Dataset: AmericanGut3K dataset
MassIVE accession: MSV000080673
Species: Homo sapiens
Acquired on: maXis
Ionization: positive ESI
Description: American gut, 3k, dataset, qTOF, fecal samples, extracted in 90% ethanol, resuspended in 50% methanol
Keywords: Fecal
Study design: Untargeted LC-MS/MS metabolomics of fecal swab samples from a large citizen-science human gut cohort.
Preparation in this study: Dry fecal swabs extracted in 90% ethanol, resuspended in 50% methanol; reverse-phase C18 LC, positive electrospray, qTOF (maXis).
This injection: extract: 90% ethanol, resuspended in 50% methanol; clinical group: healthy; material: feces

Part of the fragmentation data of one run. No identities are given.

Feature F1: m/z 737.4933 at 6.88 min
| m/z | rel. int. |
|---|---|
| 735.4868 | 100 |
| 737.4922 | 11 |

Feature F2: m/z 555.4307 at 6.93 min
| m/z | rel. int. |
|---|---|
| 255.2330 | 100 |
| 256.2366 | 19 |
| 537.4005 | 16 |
| 555.4286 | 5 |
| 538.4028 | 5 |
| 89.0605 | 3 |
| 133.0867 | 3 |
| 257.2393 | 2 |

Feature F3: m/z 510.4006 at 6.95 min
| m/z | rel. int. |
|---|---|
| 255.2333 | 100 |
| 256.2359 | 22 |
| 493.3739 | 13 |
| 510.4014 | 7 |
| 494.3804 | 3 |

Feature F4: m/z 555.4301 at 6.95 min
| m/z | rel. int. |
|---|---|
| 255.2328 | 100 |
| 256.2368 | 17 |
| 537.3990 | 14 |
| 555.4312 | 7 |
| 538.4048 | 3 |
| 89.0602 | 3 |
| 133.0863 | 3 |

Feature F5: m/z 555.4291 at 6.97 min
| m/z | rel. int. |
|---|---|
| 255.2328 | 100 |
| 537.3990 | 16 |
| 256.2363 | 16 |
| 555.4295 | 6 |
| 538.4074 | 6 |
| 89.0602 | 3 |
| 133.0862 | 3 |
| 257.2386 | 3 |

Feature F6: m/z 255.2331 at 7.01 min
| m/z | rel. int. |
|---|---|
| 255.2343 | 100 |
| 213.1186 | 3 |
| 85.0986 | 2 |
| 107.0845 | 2 |
| 135.1172 | 2 |

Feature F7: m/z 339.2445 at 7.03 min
| m/z | rel. int. |
|---|---|
| 229.1617 | 100 |
| 337.2544 | 94 |
| 261.2242 | 74 |
| 163.0268 | 71 |
| 76.0401 | 65 |

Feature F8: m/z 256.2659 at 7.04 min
| m/z | rel. int. |
|---|---|
| 256.2642 | 100 |
| 81.0701 | 5 |
| 254.1588 | 5 |
| 153.1556 | 4 |
| 101.0951 | 4 |
| 239.1602 | 4 |
| 172.9655 | 3 |
| 102.0945 | 3 |
| 221.8908 | 3 |

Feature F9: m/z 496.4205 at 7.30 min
| m/z | rel. int. |
|---|---|
| 479.3974 | 100 |
| 496.4277 | 54 |
| 133.0857 | 47 |
| 480.3973 | 43 |
| 89.0596 | 31 |
| 283.1756 | 27 |
| 85.0998 | 20 |
| 391.3219 | 18 |
| 177.1150 | 14 |
| 284.2706 | 13 |

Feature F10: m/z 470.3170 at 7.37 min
| m/z | rel. int. |
|---|---|
| 283.2628 | 100 |
| 284.2671 | 25 |
| 470.3170 | 9 |
| 177.1164 | 8 |
| 221.2269 | 7 |
| 111.1168 | 6 |
| 239.2415 | 5 |
| 351.7134 | 5 |
| 421.2417 | 5 |
| 179.0943 | 5 |

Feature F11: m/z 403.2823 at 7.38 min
| m/z | rel. int. |
|---|---|
| 403.2827 | 100 |
| 401.3363 | 9 |
| 125.0244 | 9 |
| 265.2523 | 7 |
| 119.0128 | 7 |
| 401.2932 | 7 |
| 86.0335 | 6 |
| 89.0599 | 6 |
| 97.0675 | 6 |
| 201.1724 | 6 |

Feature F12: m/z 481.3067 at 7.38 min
| m/z | rel. int. |
|---|---|
| 481.3081 | 100 |
| 283.2635 | 52 |
| 284.2655 | 11 |
| 133.0871 | 9 |
| 89.0592 | 9 |
| 177.1138 | 6 |
| 479.3332 | 3 |
| 155.0989 | 2 |
| 87.0435 | 2 |
| 265.1692 | 2 |

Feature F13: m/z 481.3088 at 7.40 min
| m/z | rel. int. |
|---|---|
| 481.3075 | 100 |
| 283.2649 | 59 |
| 284.2675 | 12 |
| 133.0862 | 10 |
| 89.0609 | 8 |
| 177.1145 | 6 |
| 239.2355 | 6 |
| 87.0455 | 4 |
| 221.1384 | 3 |
| 109.1036 | 2 |

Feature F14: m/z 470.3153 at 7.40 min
| m/z | rel. int. |
|---|---|
| 283.2662 | 100 |
| 239.2405 | 13 |
| 89.0597 | 12 |
| 284.2635 | 8 |
| 166.0887 | 8 |
| 133.0917 | 8 |
| 144.0790 | 8 |
| 254.1431 | 7 |
| 95.0875 | 6 |
| 191.9867 | 5 |

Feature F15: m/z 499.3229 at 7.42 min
| m/z | rel. int. |
|---|---|
| 499.3246 | 100 |
| 283.2651 | 64 |
| 381.2976 | 12 |
| 301.2879 | 11 |
| 261.2607 | 10 |
| 166.0915 | 10 |
| 321.2984 | 7 |
| 497.3351 | 6 |
| 496.3614 | 6 |
| 227.2083 | 6 |

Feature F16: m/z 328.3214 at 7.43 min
| m/z | rel. int. |
|---|---|
| 328.3244 | 100 |
| 221.2346 | 11 |
| 310.3208 | 10 |
| 326.3813 | 9 |
| 95.0859 | 8 |
| 186.2317 | 8 |
| 109.1036 | 7 |
| 226.8966 | 7 |
| 267.2755 | 7 |
| 230.1139 | 6 |

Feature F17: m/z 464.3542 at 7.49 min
| m/z | rel. int. |
|---|---|
| 283.2620 | 100 |
| 133.0995 | 12 |
| 409.4044 | 12 |
| 428.3497 | 11 |
| 284.2687 | 10 |
| 165.0909 | 10 |
| 131.0882 | 9 |
| 161.0633 | 8 |
| 255.2411 | 8 |
| 199.0962 | 8 |

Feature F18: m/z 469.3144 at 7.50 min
| m/z | rel. int. |
|---|---|
| 469.3135 | 100 |
| 466.5334 | 2 |
| 295.1636 | 1 |
| 89.0477 | 1 |
| 284.0346 | 1 |
| 231.0880 | 1 |
| 280.2510 | 1 |
| 166.0831 | 1 |
| 183.7764 | 1 |
| 411.3139 | 1 |

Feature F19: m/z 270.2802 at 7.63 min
| m/z | rel. int. |
|---|---|
| 270.2808 | 100 |
| 158.1568 | 3 |
| 245.9754 | 3 |
| 186.1258 | 2 |
| 249.1730 | 2 |
| 98.9841 | 2 |
| 85.1044 | 2 |
| 248.7414 | 2 |
| 239.2306 | 2 |
| 82.0351 | 1 |

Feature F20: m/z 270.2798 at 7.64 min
| m/z | rel. int. |
|---|---|
| 270.2806 | 100 |
| 270.3188 | 18 |
| 270.1634 | 3 |
| 270.5856 | 1 |

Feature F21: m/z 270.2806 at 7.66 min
| m/z | rel. int. |
|---|---|
| 270.2813 | 100 |
| 229.2161 | 2 |

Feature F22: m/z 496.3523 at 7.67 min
| m/z | rel. int. |
|---|---|
| 283.2638 | 100 |
| 284.2652 | 28 |
| 89.0597 | 21 |
| 177.1123 | 21 |
| 133.0845 | 15 |
| 80.0547 | 9 |
| 477.3762 | 8 |
| 95.0890 | 8 |
| 493.3184 | 6 |
| 175.1444 | 5 |

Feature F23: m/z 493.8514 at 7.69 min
| m/z | rel. int. |
|---|---|
| 283.2660 | 100 |
| 89.0613 | 48 |
| 133.0891 | 26 |
| 485.8500 | 24 |
| 155.0965 | 18 |
| 485.3461 | 16 |
| 373.7167 | 13 |
| 177.1105 | 12 |
| 87.0450 | 12 |
| 99.1180 | 12 |

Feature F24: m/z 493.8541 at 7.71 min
| m/z | rel. int. |
|---|---|
| 89.0604 | 100 |
| 133.0880 | 73 |
| 485.3443 | 43 |
| 283.2667 | 36 |
| 188.1066 | 24 |
| 333.1891 | 20 |
| 117.0927 | 18 |
| 477.4031 | 16 |
| 244.1272 | 15 |
| 377.2238 | 14 |

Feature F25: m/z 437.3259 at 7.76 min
| m/z | rel. int. |
|---|---|
| 437.3246 | 100 |
| 98.9843 | 37 |
| 116.9952 | 4 |
| 435.3716 | 3 |
| 85.0986 | 3 |
| 87.0448 | 3 |
| 311.2830 | 3 |
| 121.0776 | 2 |
| 267.1743 | 2 |
| 365.2990 | 2 |

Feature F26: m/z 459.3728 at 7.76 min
| m/z | rel. int. |
|---|---|
| 309.2782 | 100 |
| 310.2826 | 27 |
| 457.3557 | 12 |
| 297.2818 | 10 |
| 221.1362 | 10 |
| 89.0601 | 10 |
| 457.3363 | 9 |
| 459.3713 | 8 |
| 133.0890 | 7 |
| 301.1133 | 7 |

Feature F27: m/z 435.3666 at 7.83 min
| m/z | rel. int. |
|---|---|
| 98.9844 | 100 |
| 267.1705 | 10 |
| 197.0131 | 10 |
| 103.0837 | 8 |
| 195.0554 | 7 |
| 191.1032 | 7 |
| 89.0570 | 6 |
| 195.9948 | 5 |
| 283.2738 | 5 |
| 417.3680 | 5 |

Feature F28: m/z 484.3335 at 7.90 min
| m/z | rel. int. |
|---|---|
| 311.2942 | 100 |
| 312.3015 | 84 |
| 481.3526 | 38 |
| 267.2694 | 19 |
| 481.2724 | 17 |
| 324.1351 | 13 |
| 117.0895 | 11 |
| 421.2420 | 11 |
| 191.1365 | 11 |
| 232.1336 | 10 |

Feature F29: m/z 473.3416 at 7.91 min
| m/z | rel. int. |
|---|---|
| 311.2965 | 100 |
| 133.0878 | 32 |
| 312.2986 | 23 |
| 171.1355 | 18 |
| 471.3326 | 14 |
| 227.1995 | 14 |
| 267.2683 | 11 |
| 89.0601 | 9 |
| 177.1127 | 9 |
| 199.1248 | 7 |

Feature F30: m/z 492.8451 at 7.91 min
| m/z | rel. int. |
|---|---|
| 311.2939 | 100 |
| 312.3015 | 23 |
| 89.0607 | 19 |
| 133.0849 | 13 |
| 177.1129 | 10 |
| 221.1390 | 7 |
| 297.2810 | 6 |
| 484.3387 | 5 |
| 95.0871 | 4 |
| 484.8321 | 4 |

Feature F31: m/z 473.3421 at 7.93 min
| m/z | rel. int. |
|---|---|
| 311.2954 | 100 |
| 133.0877 | 25 |
| 312.2997 | 22 |
| 89.0600 | 13 |
| 267.2649 | 8 |
| 471.3173 | 8 |
| 80.0556 | 7 |
| 111.1214 | 6 |
| 177.1090 | 6 |
| 131.0696 | 6 |

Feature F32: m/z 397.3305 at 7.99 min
| m/z | rel. int. |
|---|---|
| 397.3263 | 100 |
| 309.2674 | 12 |
| 124.1397 | 11 |
| 162.1360 | 8 |
| 163.1478 | 8 |
| 189.1629 | 8 |
| 81.0706 | 8 |
| 130.0901 | 7 |
| 251.1837 | 7 |
| 175.1494 | 7 |

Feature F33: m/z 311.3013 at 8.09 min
| m/z | rel. int. |
|---|---|
| 270.2881 | 100 |
| 75.0537 | 63 |
| 82.0713 | 57 |
| 240.1235 | 52 |
| 171.1169 | 50 |
| 95.0885 | 46 |
| 282.3197 | 44 |
| 226.0985 | 43 |
| 84.0901 | 39 |
| 93.0720 | 39 |

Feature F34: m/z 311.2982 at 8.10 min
| m/z | rel. int. |
|---|---|
| 311.2961 | 100 |
| 88.0741 | 2 |
| 309.3153 | 2 |
| 115.0847 | 2 |
| 125.1319 | 1 |
| 133.0018 | 1 |
| 139.1210 | 1 |
| 98.0711 | 1 |
| 95.0863 | 1 |
| 84.0894 | 1 |

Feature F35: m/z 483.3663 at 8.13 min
| m/z | rel. int. |
|---|---|
| 483.3701 | 100 |
| 481.3376 | 4 |
| 177.1177 | 3 |
| 316.8078 | 2 |
| 275.1646 | 2 |
| 255.2312 | 2 |
| 110.0840 | 2 |
| 238.1458 | 2 |
| 314.3004 | 2 |
| 360.2655 | 2 |

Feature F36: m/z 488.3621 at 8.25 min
| m/z | rel. int. |
|---|---|
| 89.0608 | 100 |
| 133.0882 | 98 |
| 485.3753 | 87 |
| 488.3597 | 29 |
| 155.1013 | 27 |
| 221.1412 | 25 |
| 177.1112 | 25 |
| 199.1307 | 20 |
| 486.3620 | 19 |
| 80.0552 | 16 |

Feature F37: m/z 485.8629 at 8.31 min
| m/z | rel. int. |
|---|---|
| 483.3588 | 100 |
| 89.0614 | 93 |
| 133.0857 | 58 |
| 117.0930 | 54 |
| 208.1361 | 39 |
| 227.1707 | 31 |
| 298.1628 | 29 |
| 336.7626 | 29 |
| 95.0873 | 29 |
| 477.3509 | 27 |

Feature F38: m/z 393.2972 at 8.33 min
| m/z | rel. int. |
|---|---|
| 393.3003 | 100 |
| 95.0846 | 12 |
| 227.2128 | 7 |
| 171.1035 | 7 |
| 145.1026 | 5 |
| 295.2461 | 5 |
| 391.2969 | 3 |

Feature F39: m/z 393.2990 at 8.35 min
| m/z | rel. int. |
|---|---|
| 393.3019 | 100 |
| 149.0202 | 13 |
| 167.0380 | 11 |
| 115.1096 | 6 |
| 129.0719 | 5 |
| 391.3517 | 5 |
| 391.1942 | 5 |
| 109.0990 | 4 |
| 123.1169 | 4 |
| 281.1764 | 4 |

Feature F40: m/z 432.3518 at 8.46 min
| m/z | rel. int. |
|---|---|
| 98.9846 | 100 |
| 191.1086 | 18 |
| 432.3489 | 15 |
| 214.9841 | 9 |
| 81.0327 | 9 |
| 267.1642 | 9 |
| 177.1042 | 8 |
| 153.0580 | 7 |
| 195.0020 | 7 |
| 165.9881 | 7 |

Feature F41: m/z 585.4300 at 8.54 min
| m/z | rel. int. |
|---|---|
| 585.4346 | 100 |
| 582.4088 | 78 |
| 582.9026 | 24 |
| 583.4124 | 20 |
| 558.0231 | 9 |
| 163.1512 | 8 |
| 475.9915 | 8 |
| 199.1349 | 8 |
| 283.2669 | 7 |
| 349.2672 | 7 |

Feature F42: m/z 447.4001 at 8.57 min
| m/z | rel. int. |
|---|---|
| 447.4003 | 100 |
| 195.1248 | 77 |
| 89.0615 | 62 |
| 445.2437 | 61 |
| 133.0855 | 42 |
| 311.2907 | 15 |
| 177.1086 | 13 |
| 97.1027 | 11 |
| 133.0303 | 10 |
| 183.1149 | 10 |

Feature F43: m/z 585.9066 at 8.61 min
| m/z | rel. int. |
|---|---|
| 227.2010 | 100 |
| 87.0481 | 34 |
| 255.2368 | 27 |
| 233.1718 | 25 |
| 117.0908 | 24 |
| 228.2044 | 22 |
| 549.4886 | 21 |
| 115.0778 | 20 |
| 95.0825 | 19 |
| 558.0253 | 18 |

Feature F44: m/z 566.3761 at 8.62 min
| m/z | rel. int. |
|---|---|
| 566.3752 | 100 |
| 227.2041 | 50 |
| 310.3158 | 31 |
| 564.5630 | 17 |
| 309.2799 | 14 |
| 309.3246 | 14 |
| 265.2672 | 13 |
| 128.0681 | 10 |
| 311.2908 | 10 |
| 399.2455 | 10 |

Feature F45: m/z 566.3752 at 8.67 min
| m/z | rel. int. |
|---|---|
| 566.3739 | 100 |
| 227.2016 | 34 |
| 564.4105 | 23 |
| 310.3156 | 17 |
| 282.2845 | 16 |
| 283.2622 | 15 |
| 265.2526 | 11 |
| 228.2036 | 10 |
| 138.0641 | 8 |
| 542.6355 | 7 |

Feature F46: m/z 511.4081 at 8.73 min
| m/z | rel. int. |
|---|---|
| 508.5483 | 100 |
| 509.5568 | 34 |
| 509.4961 | 24 |
| 89.0601 | 16 |
| 259.2506 | 16 |
| 115.0735 | 16 |
| 509.3892 | 12 |
| 211.1727 | 11 |
| 382.1707 | 11 |
| 227.1834 | 11 |

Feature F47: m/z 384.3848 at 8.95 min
| m/z | rel. int. |
|---|---|
| 384.3870 | 100 |
| 338.3359 | 16 |
| 198.1926 | 10 |
| 382.4288 | 8 |
| 341.3579 | 8 |
| 109.1040 | 7 |
| 324.3721 | 7 |
| 252.2715 | 6 |
| 128.1102 | 6 |
| 100.0776 | 6 |

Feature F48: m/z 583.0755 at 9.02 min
| m/z | rel. int. |
|---|---|
| 580.5245 | 100 |
| 558.0059 | 48 |
| 117.0897 | 44 |
| 562.5007 | 44 |
| 554.4417 | 37 |
| 282.2801 | 35 |
| 581.5646 | 32 |
| 81.0316 | 31 |
| 273.1885 | 30 |
| 581.4463 | 28 |

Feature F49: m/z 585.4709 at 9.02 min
| m/z | rel. int. |
|---|---|
| 585.4720 | 100 |
| 582.4023 | 19 |
| 117.0897 | 18 |
| 558.0342 | 13 |
| 186.1258 | 12 |
| 311.2932 | 12 |
| 87.0460 | 11 |
| 227.2046 | 11 |
| 257.1713 | 11 |
| 351.1943 | 10 |

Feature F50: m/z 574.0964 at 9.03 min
| m/z | rel. int. |
|---|---|
| 117.0929 | 100 |
| 175.1352 | 41 |
| 186.1266 | 39 |
| 233.1749 | 22 |
| 273.1976 | 20 |
| 229.2041 | 19 |
| 572.0340 | 17 |
| 215.1490 | 17 |
| 291.2160 | 15 |
| 302.7214 | 14 |

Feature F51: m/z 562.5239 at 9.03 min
| m/z | rel. int. |
|---|---|
| 282.2801 | 100 |
| 310.3108 | 98 |
| 327.3401 | 17 |
| 283.2812 | 14 |
| 299.3070 | 13 |
| 311.3166 | 10 |
| 281.2953 | 10 |
| 559.3808 | 9 |
| 309.3289 | 8 |
| 324.2962 | 4 |

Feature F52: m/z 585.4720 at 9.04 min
| m/z | rel. int. |
|---|---|
| 585.4697 | 100 |
| 117.0930 | 20 |
| 582.4101 | 19 |
| 558.0211 | 14 |
| 273.1846 | 11 |
| 583.4605 | 10 |
| 215.1438 | 9 |
| 582.8707 | 7 |
| 583.6349 | 6 |
| 115.0705 | 6 |

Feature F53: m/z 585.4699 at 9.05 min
| m/z | rel. int. |
|---|---|
| 585.4716 | 100 |
| 157.1044 | 17 |
| 558.0054 | 16 |
| 313.1979 | 14 |
| 273.1922 | 14 |
| 582.5618 | 13 |
| 101.0586 | 13 |
| 463.8211 | 12 |
| 487.3408 | 12 |
| 475.1887 | 12 |

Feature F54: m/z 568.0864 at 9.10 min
| m/z | rel. int. |
|---|---|
| 310.3111 | 100 |
| 282.2805 | 80 |
| 565.5688 | 59 |
| 566.5723 | 28 |
| 283.2822 | 26 |
| 311.3161 | 22 |
| 281.2966 | 19 |
| 299.3079 | 19 |
| 327.3360 | 18 |
| 309.3273 | 11 |

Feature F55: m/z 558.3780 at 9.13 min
| m/z | rel. int. |
|---|---|
| 87.0452 | 100 |
| 117.0883 | 78 |
| 124.0866 | 51 |
| 457.2746 | 50 |
| 391.1991 | 48 |
| 556.5411 | 48 |
| 256.2394 | 40 |
| 188.1011 | 38 |
| 159.1160 | 36 |
| 279.2446 | 34 |

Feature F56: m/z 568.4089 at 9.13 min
| m/z | rel. int. |
|---|---|
| 282.2807 | 100 |
| 310.3117 | 97 |
| 565.5684 | 80 |
| 566.5718 | 52 |
| 311.3138 | 28 |
| 283.2838 | 27 |
| 299.3065 | 18 |
| 309.3264 | 15 |
| 327.3369 | 13 |
| 281.2933 | 10 |

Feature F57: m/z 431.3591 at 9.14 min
| m/z | rel. int. |
|---|---|
| 98.9842 | 100 |
| 165.0885 | 24 |
| 429.2859 | 18 |
| 429.3795 | 16 |
| 429.3267 | 13 |
| 116.9976 | 10 |
| 167.0723 | 9 |
| 187.1135 | 8 |
| 207.0995 | 6 |
| 413.3611 | 6 |

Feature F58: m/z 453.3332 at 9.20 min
| m/z | rel. int. |
|---|---|
| 453.3318 | 100 |
| 187.0370 | 69 |
| 98.9842 | 13 |
| 205.0497 | 10 |
| 436.4022 | 7 |
| 416.3379 | 7 |
| 451.2200 | 6 |
| 227.1253 | 5 |
| 393.4124 | 5 |
| 436.3529 | 5 |

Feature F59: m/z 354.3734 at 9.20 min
| m/z | rel. int. |
|---|---|
| 354.3761 | 100 |
| 338.3344 | 16 |
| 109.1045 | 16 |
| 250.1880 | 11 |
| 133.0903 | 10 |
| 290.8810 | 9 |
| 228.2334 | 9 |
| 336.1436 | 8 |
| 115.0823 | 6 |

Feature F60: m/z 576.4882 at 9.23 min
| m/z | rel. int. |
|---|---|
| 227.2000 | 100 |
| 296.2559 | 27 |
| 576.4918 | 22 |
| 157.1092 | 20 |
| 199.1710 | 19 |
| 87.0464 | 17 |
| 206.1405 | 17 |
| 254.9634 | 15 |
| 573.5601 | 15 |
| 574.3817 | 13 |

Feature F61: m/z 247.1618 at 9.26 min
| m/z | rel. int. |
|---|---|
| 124.0891 | 100 |
| 247.1640 | 9 |
| 125.0930 | 6 |
| 165.1137 | 5 |

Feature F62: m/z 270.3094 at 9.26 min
| m/z | rel. int. |
|---|---|
| 83.0871 | 100 |
| 84.0823 | 83 |
| 111.1171 | 83 |
| 236.8958 | 65 |

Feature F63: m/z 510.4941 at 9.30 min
| m/z | rel. int. |
|---|---|
| 508.5496 | 100 |
| 264.2683 | 82 |
| 492.4784 | 40 |
| 236.2403 | 18 |
| 283.2597 | 17 |
| 493.4714 | 16 |
| 177.1115 | 15 |
| 256.2688 | 14 |
| 250.2479 | 12 |
| 224.2360 | 9 |

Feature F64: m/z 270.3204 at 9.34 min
| m/z | rel. int. |
|---|---|
| 158.1441 | 100 |
| 160.9827 | 80 |

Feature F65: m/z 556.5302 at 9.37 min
| m/z | rel. int. |
|---|---|
| 556.5338 | 100 |
| 538.5215 | 47 |
| 270.2820 | 33 |
| 539.5223 | 28 |
| 124.0873 | 22 |
| 520.5173 | 17 |
| 252.2728 | 14 |
| 554.4244 | 12 |
| 509.4041 | 10 |
| 241.2751 | 9 |

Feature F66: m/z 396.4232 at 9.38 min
| m/z | rel. int. |
|---|---|
| 396.4212 | 100 |
| 159.1099 | 6 |
| 160.1177 | 6 |
| 311.1790 | 6 |
| 361.1515 | 5 |
| 83.0843 | 4 |
| 111.1158 | 4 |
| 200.1707 | 4 |
| 351.2827 | 4 |
| 251.2042 | 4 |

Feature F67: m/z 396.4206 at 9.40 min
| m/z | rel. int. |
|---|---|
| 396.4225 | 100 |
| 133.0745 | 13 |
| 172.1809 | 12 |
| 133.9319 | 9 |
| 394.3351 | 9 |
| 187.1461 | 7 |
| 197.0947 | 6 |
| 227.1448 | 6 |
| 394.2179 | 6 |
| 200.1974 | 5 |

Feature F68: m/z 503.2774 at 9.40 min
| m/z | rel. int. |
|---|---|
| 503.2806 | 100 |
| 501.3280 | 8 |
| 501.3616 | 8 |
| 85.0658 | 7 |
| 350.3286 | 5 |
| 457.2932 | 5 |
| 160.9093 | 5 |
| 411.2725 | 5 |
| 450.8733 | 5 |
| 501.2480 | 5 |

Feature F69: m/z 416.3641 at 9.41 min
| m/z | rel. int. |
|---|---|
| 416.3635 | 100 |
| 151.0778 | 66 |
| 191.1072 | 32 |
| 150.0674 | 17 |
| 205.1210 | 12 |
| 151.1544 | 11 |
| 192.1104 | 11 |
| 120.0886 | 10 |
| 145.0824 | 9 |
| 152.0812 | 7 |

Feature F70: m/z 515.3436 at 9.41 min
| m/z | rel. int. |
|---|---|
| 513.3384 | 100 |
| 284.2652 | 61 |
| 316.3320 | 53 |
| 256.2671 | 51 |
| 252.2463 | 43 |
| 205.1550 | 39 |
| 133.0872 | 37 |
| 190.8889 | 36 |
| 512.3759 | 35 |
| 469.2988 | 32 |

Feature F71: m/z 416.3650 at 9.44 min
| m/z | rel. int. |
|---|---|
| 416.3696 | 100 |
| 151.0773 | 82 |
| 145.0448 | 15 |
| 152.0810 | 10 |
| 119.0884 | 9 |
| 189.1321 | 9 |
| 369.2305 | 8 |
| 85.1036 | 8 |
| 150.0636 | 7 |
| 82.9487 | 7 |

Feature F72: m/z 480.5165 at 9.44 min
| m/z | rel. int. |
|---|---|
| 480.5166 | 100 |
| 98.9857 | 13 |
| 89.0595 | 8 |
| 97.1035 | 8 |
| 190.8958 | 7 |
| 419.3026 | 6 |
| 201.1100 | 6 |
| 311.2211 | 6 |
| 228.2016 | 6 |
| 87.0432 | 5 |

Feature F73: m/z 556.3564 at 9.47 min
| m/z | rel. int. |
|---|---|
| 538.5184 | 100 |
| 284.2956 | 73 |
| 539.5181 | 49 |
| 554.4308 | 47 |
| 124.0890 | 39 |
| 554.3723 | 29 |
| 553.3552 | 27 |
| 520.5125 | 22 |
| 270.2751 | 21 |
| 264.2699 | 21 |

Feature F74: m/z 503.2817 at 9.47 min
| m/z | rel. int. |
|---|---|
| 503.2831 | 100 |
| 457.2838 | 25 |
| 501.3800 | 15 |
| 501.3314 | 15 |
| 357.2444 | 7 |
| 197.1504 | 6 |
| 429.2473 | 6 |
| 291.2124 | 6 |
| 295.1947 | 6 |
| 485.2744 | 6 |

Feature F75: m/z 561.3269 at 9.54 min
| m/z | rel. int. |
|---|---|
| 559.3807 | 100 |
| 561.3266 | 84 |
| 559.5119 | 24 |
| 124.0886 | 23 |
| 282.2801 | 18 |
| 310.3056 | 16 |
| 264.2642 | 14 |
| 559.1345 | 14 |
| 160.1080 | 9 |
| 374.8982 | 9 |

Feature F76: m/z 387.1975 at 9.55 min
| m/z | rel. int. |
|---|---|
| 387.2025 | 100 |
| 385.2634 | 25 |
| 341.1904 | 17 |
| 339.3508 | 9 |
| 82.9442 | 7 |
| 366.3809 | 7 |
| 133.0987 | 6 |
| 282.0708 | 5 |
| 352.3620 | 5 |
| 272.0614 | 5 |

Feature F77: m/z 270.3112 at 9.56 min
| m/z | rel. int. |
|---|---|
| 99.1215 | 100 |
| 238.1548 | 53 |
| 189.1164 | 51 |
| 230.1308 | 51 |
| 254.2410 | 43 |

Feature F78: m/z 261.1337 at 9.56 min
| m/z | rel. int. |
|---|---|
| 261.1318 | 100 |
| 162.0743 | 7 |
| 236.0780 | 7 |
| 221.0567 | 6 |
| 208.0650 | 5 |
| 234.1663 | 5 |
| 165.0946 | 5 |

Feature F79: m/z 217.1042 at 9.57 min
| m/z | rel. int. |
|---|---|
| 217.1039 | 100 |
| 199.1594 | 10 |
| 159.0887 | 8 |
| 203.1270 | 8 |
| 157.0308 | 7 |
| 200.2002 | 5 |

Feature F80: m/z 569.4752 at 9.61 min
| m/z | rel. int. |
|---|---|
| 569.4749 | 100 |
| 284.2956 | 38 |
| 534.5214 | 27 |
| 552.5354 | 21 |
| 311.2973 | 19 |
| 553.5381 | 16 |
| 266.2845 | 16 |
| 285.3035 | 14 |
| 341.9360 | 11 |
| 286.2715 | 10 |

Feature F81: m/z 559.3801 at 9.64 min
| m/z | rel. int. |
|---|---|
| 559.3823 | 100 |
| 515.3210 | 36 |
| 557.3799 | 20 |
| 157.1238 | 16 |
| 87.0442 | 15 |
| 124.0864 | 14 |
| 556.4197 | 14 |
| 547.9556 | 11 |
| 139.0714 | 10 |
| 556.8899 | 10 |

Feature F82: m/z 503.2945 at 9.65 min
| m/z | rel. int. |
|---|---|
| 503.2873 | 100 |
| 457.2825 | 38 |
| 501.3442 | 27 |
| 252.2740 | 10 |
| 501.4789 | 9 |
| 81.0332 | 8 |
| 292.1997 | 7 |
| 312.2974 | 7 |
| 501.2981 | 7 |
| 294.3124 | 6 |

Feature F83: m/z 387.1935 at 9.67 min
| m/z | rel. int. |
|---|---|
| 385.2524 | 100 |
| 308.9764 | 26 |
| 121.0970 | 25 |
| 261.2191 | 23 |
| 213.0728 | 20 |
| 341.1708 | 20 |
| 342.1943 | 20 |
| 385.3421 | 20 |
| 324.3126 | 19 |
| 341.1924 | 18 |

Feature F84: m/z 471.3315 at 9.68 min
| m/z | rel. int. |
|---|---|
| 471.3311 | 100 |
| 338.3490 | 10 |
| 369.2342 | 10 |
| 127.1460 | 9 |
| 202.1265 | 9 |
| 469.5237 | 9 |
| 117.0718 | 8 |
| 468.2470 | 8 |
| 461.2626 | 8 |
| 468.3602 | 8 |

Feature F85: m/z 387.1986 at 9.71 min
| m/z | rel. int. |
|---|---|
| 387.1972 | 100 |
| 385.2544 | 49 |
| 385.2935 | 11 |
| 383.1169 | 10 |
| 301.1746 | 9 |
| 341.1868 | 8 |
| 79.0196 | 8 |
| 228.1764 | 6 |
| 339.3386 | 4 |

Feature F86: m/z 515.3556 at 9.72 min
| m/z | rel. int. |
|---|---|
| 515.3569 | 100 |
| 513.5099 | 15 |
| 512.5112 | 13 |
| 513.3391 | 7 |
| 185.0736 | 5 |
| 256.2626 | 5 |
| 408.1476 | 5 |
| 427.2660 | 5 |
| 512.4413 | 5 |
| 373.2969 | 5 |

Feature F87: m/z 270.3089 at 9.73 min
| m/z | rel. int. |
|---|---|
| 83.0625 | 100 |
| 98.9831 | 88 |
| 123.0416 | 88 |
| 226.2378 | 75 |
| 254.2469 | 75 |
| 99.1201 | 69 |

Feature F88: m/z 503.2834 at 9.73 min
| m/z | rel. int. |
|---|---|
| 503.2820 | 100 |
| 457.2775 | 14 |
| 501.3567 | 9 |
| 267.2160 | 7 |
| 458.2962 | 6 |
| 211.0483 | 5 |
| 269.2455 | 5 |
| 283.1298 | 5 |
| 404.1140 | 5 |
| 462.9954 | 5 |

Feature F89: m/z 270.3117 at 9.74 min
| m/z | rel. int. |
|---|---|
| 270.3156 | 100 |
| 102.0944 | 8 |
| 185.0834 | 7 |
| 198.0678 | 7 |
| 255.2531 | 7 |
| 149.0872 | 5 |

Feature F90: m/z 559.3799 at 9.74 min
| m/z | rel. int. |
|---|---|
| 559.3792 | 100 |
| 515.3257 | 17 |
| 165.0939 | 12 |
| 556.3707 | 11 |
| 527.3138 | 8 |
| 557.4351 | 8 |
| 355.0723 | 7 |
| 237.0713 | 6 |
| 227.2070 | 6 |
| 279.1831 | 5 |

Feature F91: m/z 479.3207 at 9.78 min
| m/z | rel. int. |
|---|---|
| 479.3248 | 100 |
| 98.9862 | 38 |
| 311.1315 | 9 |
| 125.0961 | 8 |
| 287.0986 | 7 |
| 214.9877 | 7 |
| 431.0410 | 6 |
| 465.3835 | 6 |
| 379.2568 | 6 |
| 132.0691 | 5 |

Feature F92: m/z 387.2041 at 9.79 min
| m/z | rel. int. |
|---|---|
| 387.1999 | 100 |
| 385.2604 | 40 |
| 341.1946 | 18 |
| 382.3534 | 7 |
| 81.0664 | 6 |
| 295.1959 | 5 |
| 218.9245 | 5 |
| 286.1336 | 4 |
| 107.9685 | 3 |
| 189.1333 | 3 |

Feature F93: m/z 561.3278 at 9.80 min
| m/z | rel. int. |
|---|---|
| 561.3242 | 100 |
| 559.3832 | 99 |
| 310.3087 | 16 |
| 559.5213 | 16 |
| 516.3234 | 6 |
| 545.0433 | 5 |
| 558.1663 | 5 |
| 225.1149 | 4 |
| 515.3153 | 4 |
| 515.3488 | 4 |

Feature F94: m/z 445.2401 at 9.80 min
| m/z | rel. int. |
|---|---|
| 445.2433 | 100 |
| 443.2961 | 23 |
| 443.3374 | 19 |
| 399.2440 | 10 |
| 400.2354 | 9 |
| 233.1289 | 5 |
| 427.0002 | 4 |
| 294.9562 | 4 |
| 387.2013 | 3 |

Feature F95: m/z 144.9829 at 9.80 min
| m/z | rel. int. |
|---|---|
| 121.9667 | 100 |
| 144.9823 | 16 |
| 131.9638 | 10 |

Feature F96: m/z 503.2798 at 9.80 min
| m/z | rel. int. |
|---|---|
| 503.2808 | 100 |
| 501.3163 | 8 |
| 457.2762 | 6 |
| 424.2189 | 6 |
| 449.1779 | 5 |
| 198.1232 | 5 |
| 459.3324 | 4 |
| 487.2682 | 4 |
| 460.3356 | 4 |
| 227.2209 | 4 |

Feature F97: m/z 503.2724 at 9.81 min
| m/z | rel. int. |
|---|---|
| 501.3404 | 100 |
| 400.2314 | 57 |
| 457.2766 | 51 |
| 251.7445 | 45 |
| 367.2083 | 41 |
| 353.2075 | 31 |
| 501.4874 | 31 |
| 225.1193 | 30 |
| 443.1381 | 29 |
| 90.9776 | 28 |

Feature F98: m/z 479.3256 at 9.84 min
| m/z | rel. int. |
|---|---|
| 479.3262 | 100 |
| 98.9825 | 33 |
| 430.2620 | 15 |
| 477.4187 | 13 |
| 124.9383 | 10 |
| 361.1988 | 8 |
| 477.3118 | 8 |
| 186.8823 | 8 |
| 476.9776 | 8 |
| 336.9875 | 8 |

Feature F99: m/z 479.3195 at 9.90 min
| m/z | rel. int. |
|---|---|
| 479.3219 | 100 |
| 98.9843 | 42 |
| 436.9823 | 13 |
| 311.1389 | 10 |
| 242.2021 | 9 |
| 435.3633 | 9 |
| 322.1835 | 8 |
| 149.1341 | 8 |
| 87.0459 | 7 |
| 420.2290 | 6 |

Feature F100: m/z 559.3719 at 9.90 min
| m/z | rel. int. |
|---|---|
| 559.3802 | 100 |
| 515.3214 | 19 |
| 124.0893 | 10 |
| 556.4046 | 9 |
| 261.1738 | 7 |
| 262.1133 | 7 |
| 204.1343 | 6 |
| 87.0452 | 6 |
| 296.2983 | 6 |
| 356.0770 | 6 |

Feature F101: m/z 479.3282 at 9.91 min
| m/z | rel. int. |
|---|---|
| 479.3256 | 100 |
| 98.9826 | 18 |
| 311.1365 | 9 |
| 329.1416 | 4 |
| 435.2774 | 4 |
| 352.8024 | 4 |
| 459.2841 | 4 |
| 477.2802 | 4 |
| 315.1922 | 4 |
| 124.9347 | 3 |

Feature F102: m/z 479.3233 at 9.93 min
| m/z | rel. int. |
|---|---|
| 479.3213 | 100 |
| 98.9846 | 34 |
| 311.1418 | 16 |
| 267.1767 | 13 |
| 311.2903 | 11 |
| 435.3509 | 10 |
| 120.0855 | 10 |
| 124.9391 | 9 |
| 437.3658 | 9 |
| 227.2113 | 8 |

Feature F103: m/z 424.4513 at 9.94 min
| m/z | rel. int. |
|---|---|
| 424.4544 | 100 |
| 195.1274 | 11 |
| 226.9522 | 10 |
| 123.1226 | 10 |
| 89.0616 | 9 |
| 385.1761 | 8 |
| 407.3128 | 8 |
| 90.9734 | 8 |
| 114.0968 | 8 |
| 200.2008 | 7 |

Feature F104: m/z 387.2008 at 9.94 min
| m/z | rel. int. |
|---|---|
| 387.2008 | 100 |
| 385.2579 | 23 |
| 385.3007 | 12 |
| 283.1502 | 8 |
| 341.1557 | 5 |
| 220.9550 | 4 |
| 307.7034 | 4 |
| 320.9815 | 4 |
| 385.3652 | 4 |
| 149.0906 | 3 |

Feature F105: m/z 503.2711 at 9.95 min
| m/z | rel. int. |
|---|---|
| 501.3443 | 100 |
| 457.2777 | 69 |
| 501.3773 | 61 |
| 365.9477 | 28 |
| 400.2446 | 26 |
| 268.1765 | 22 |
| 319.1311 | 20 |
| 173.0096 | 19 |
| 399.2366 | 18 |
| 348.9139 | 17 |

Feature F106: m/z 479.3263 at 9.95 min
| m/z | rel. int. |
|---|---|
| 479.3235 | 100 |
| 98.9849 | 42 |
| 87.0469 | 11 |
| 342.1209 | 6 |
| 107.9498 | 6 |
| 436.9759 | 5 |
| 477.7823 | 5 |
| 153.0948 | 5 |
| 311.1361 | 5 |
| 240.9732 | 5 |

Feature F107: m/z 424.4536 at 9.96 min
| m/z | rel. int. |
|---|---|
| 424.4561 | 100 |
| 89.0615 | 18 |
| 99.0789 | 16 |
| 221.1929 | 14 |
| 340.9601 | 14 |
| 404.4610 | 14 |
| 80.9450 | 14 |
| 179.1436 | 12 |
| 200.1978 | 11 |
| 239.1478 | 10 |

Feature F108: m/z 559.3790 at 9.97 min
| m/z | rel. int. |
|---|---|
| 559.3804 | 100 |
| 515.3126 | 13 |
| 556.3732 | 9 |
| 557.4293 | 8 |
| 556.8915 | 6 |
| 557.3840 | 6 |
| 497.0939 | 6 |
| 557.5635 | 6 |
| 168.0978 | 6 |
| 171.1394 | 5 |

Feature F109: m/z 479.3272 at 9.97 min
| m/z | rel. int. |
|---|---|
| 479.3341 | 100 |
| 98.9857 | 29 |
| 200.2092 | 13 |
| 436.3687 | 10 |
| 347.1905 | 9 |
| 311.2921 | 9 |
| 438.9918 | 8 |
| 411.7789 | 8 |
| 311.1299 | 7 |
| 411.1679 | 7 |

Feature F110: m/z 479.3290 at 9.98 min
| m/z | rel. int. |
|---|---|
| 98.9847 | 100 |
| 267.1699 | 37 |
| 476.2981 | 37 |
| 116.9930 | 36 |
| 158.9633 | 32 |
| 142.9498 | 30 |
| 175.0963 | 30 |
| 99.9888 | 27 |
| 204.0213 | 27 |
| 157.0975 | 25 |

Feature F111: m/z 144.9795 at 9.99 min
| m/z | rel. int. |
|---|---|
| 121.9673 | 100 |
| 131.9621 | 17 |
| 123.9666 | 9 |
| 131.9145 | 5 |
| 124.0237 | 5 |

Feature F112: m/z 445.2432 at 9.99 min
| m/z | rel. int. |
|---|---|
| 445.2417 | 100 |
| 443.3324 | 19 |
| 443.3026 | 12 |
| 399.2299 | 8 |
| 443.1104 | 5 |
| 283.1593 | 5 |
| 429.0955 | 5 |
| 443.2219 | 5 |
| 239.1754 | 4 |
| 203.1055 | 4 |

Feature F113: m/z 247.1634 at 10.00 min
| m/z | rel. int. |
|---|---|
| 124.0867 | 100 |
| 125.0944 | 13 |
| 165.1149 | 11 |
| 206.1387 | 7 |
| 189.1215 | 4 |
| 126.1434 | 4 |
| 228.2405 | 3 |
| 148.0916 | 3 |

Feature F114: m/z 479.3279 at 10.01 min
| m/z | rel. int. |
|---|---|
| 479.3286 | 100 |
| 311.1353 | 14 |
| 311.1682 | 11 |
| 124.9359 | 7 |
| 86.1038 | 7 |
| 435.3626 | 6 |
| 140.9018 | 5 |
| 266.1685 | 5 |
| 267.1736 | 5 |
| 477.0275 | 5 |

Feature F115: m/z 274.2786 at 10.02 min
| m/z | rel. int. |
|---|---|
| 228.2330 | 100 |
| 191.0856 | 95 |
| 82.9438 | 91 |

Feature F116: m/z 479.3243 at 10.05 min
| m/z | rel. int. |
|---|---|
| 479.3225 | 100 |
| 311.1382 | 9 |
| 435.3730 | 7 |
| 477.2787 | 6 |
| 314.8316 | 5 |
| 460.2901 | 5 |
| 169.2043 | 4 |
| 124.9389 | 4 |
| 145.1041 | 4 |
| 411.2438 | 3 |

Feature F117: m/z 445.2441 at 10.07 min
| m/z | rel. int. |
|---|---|
| 445.2447 | 100 |
| 399.2326 | 20 |
| 443.3362 | 19 |
| 443.2985 | 12 |
| 425.3221 | 7 |
| 428.3254 | 6 |
| 140.0457 | 6 |
| 402.3753 | 5 |
| 142.9393 | 5 |
| 80.9489 | 4 |

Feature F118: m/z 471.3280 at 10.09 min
| m/z | rel. int. |
|---|---|
| 471.3333 | 100 |
| 191.0679 | 7 |
| 187.0345 | 6 |
| 102.0504 | 5 |
| 376.9202 | 5 |
| 87.0818 | 5 |
| 222.9082 | 5 |
| 468.4193 | 5 |
| 353.1454 | 4 |
| 379.2984 | 4 |
